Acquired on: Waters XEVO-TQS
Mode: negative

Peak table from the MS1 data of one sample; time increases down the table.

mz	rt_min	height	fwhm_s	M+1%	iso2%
689.628	0.68	5.9e5	20	-	-
310.992	0.71	2.2e6	14	-	-
311.056	0.71	1.9e6	10	-	-
95.001	0.71	1.7e6	12	-	-
195.029	0.71	7.6e5	22	-	-
282.947	0.71	4.9e5	18	-	-
326.231	0.71	4.4e5	14	-	-
283.395	0.75	6.7e5	14	-	-
172.745	0.75	6.7e5	16	-	-
112.932	0.75	4.6e5	14	-	-
146.617	0.78	3.2e6	18	-	-
254.901	0.78	1.6e6	8	-	-
191.251	0.78	9.5e5	12	-	-
195.285	0.82	9.7e5	33	-	-
338.781	0.82	8.6e5	57	-	-
255.093	0.82	8.5e5	24	-	-
311.440	0.88	1.9e6	29	-	-
194.709	0.88	1.4e6	16	-	-
172.937	0.88	1.3e6	22	-	-
297.162	0.88	1.3e6	18	-	-
116.775	0.88	8.6e5	12	-	-
95.257	0.92	1.7e6	16	-	-
339.293	0.92	1.4e6	35	-	-
339.613	0.92	1.0e6	14	-	-
173.001	0.95	9.1e5	18	-	-
297.418	0.95	9.1e5	18	-	-
296.841	0.95	9.0e5	14	-	-
311.568	0.95	7.1e5	12	-	-
117.095	0.95	5.6e5	20	-	-
338.717	0.99	7.7e5	18	-	-
191.187	0.99	6.3e5	22	-	-
194.389	0.99	5.4e5	24	-	-
297.354	1.02	9.5e5	10	-	-
60.866	1.05	1.9e6	24	-	-
195.029	1.05	1.2e6	10	-	-
172.873	1.05	9.0e5	41	-	-
753.839	1.05	6.1e5	18	-	-
339.357	1.09	1.7e6	10	-	-
194.773	1.09	1.5e6	20	-	-
254.773	1.09	1.4e6	12	-	-
78.798	1.09	1.0e6	24	-	-
96.538	1.12	1.1e6	18	-	-
339.421	1.12	9.7e5	57	-	-
172.616	1.12	9.4e5	37	-	-
172.680	1.16	9.0e5	47	-	-
311.056	1.19	1.7e6	39	-	-
310.864	1.19	1.4e6	29	-	-
78.862	1.19	9.7e5	22	-	-
230.184	1.19	8.1e5	18	-	-
339.485	1.19	5.7e5	14	-	-
94.489	1.22	1.4e6	37	-	-
310.672	1.22	9.2e5	20	-	-
94.425	1.22	6.5e5	33	-	-
297.290	1.26	7.0e5	45	-	-
310.736	1.29	1.2e6	12	-	-
173.001	1.29	1.1e6	14	-	-
297.098	1.29	8.6e5	14	-	-
325.591	1.29	7.6e5	16	-	-
774.645	1.29	6.1e5	14	-	-
169.030	1.33	9.8e5	16	-	-
232.681	1.33	5.3e5	20	-	-
338.909	1.36	8.7e5	24	-	-
162.627	1.36	7.5e5	16	-	-
169.094	1.39	7.6e5	12	-	-
326.039	1.39	5.2e5	18	-	-
324.759	1.43	2.3e6	12	-	-
311.248	1.43	2.3e6	16	-	-
311.184	1.43	1.6e6	39	-	-
310.800	1.43	1.6e6	12	-	-
116.903	1.43	1.5e6	27	-	-
97.178	1.43	1.1e6	18	-	-
229.096	1.43	7.9e5	16	-	-
297.354	1.43	6.8e5	18	-	-
283.267	1.46	1.4e6	20	-	-
168.902	1.46	6.9e5	8	-	-
282.947	1.50	1.1e6	29	-	-
94.425	1.50	1.0e6	12	-	-
283.203	1.50	7.6e5	16	-	-
229.928	1.53	1.7e6	22	-	-
324.630	1.53	1.1e6	8	-	-
96.986	1.53	9.7e5	29	-	-
228.711	1.53	8.8e5	33	-	-
163.011	1.53	7.3e5	29	-	-
224.869	1.56	9.8e5	14	-	-
195.093	1.56	9.1e5	53	-	-
227.943	1.60	5.4e6	24	-	-
297.162	1.60	1.5e6	8	-	-
224.997	1.60	9.4e5	18	-	-
233.322	1.60	9.3e5	10	-	-
191.251	1.60	8.8e5	16	-	-
225.254	1.60	8.5e5	16	-	-
310.736	1.63	1.3e6	16	-	-
283.139	1.63	1.2e6	22	-	-
325.527	1.63	1.2e6	67	-	-
228.455	1.63	1.1e6	49	-	-
229.736	1.63	9.3e5	31	-	-
95.321	1.63	7.9e5	65	-	-
228.263	1.67	3.9e6	29	-	-
228.903	1.67	1.1e6	18	-	-
228.071	1.70	5.7e6	22	-	-
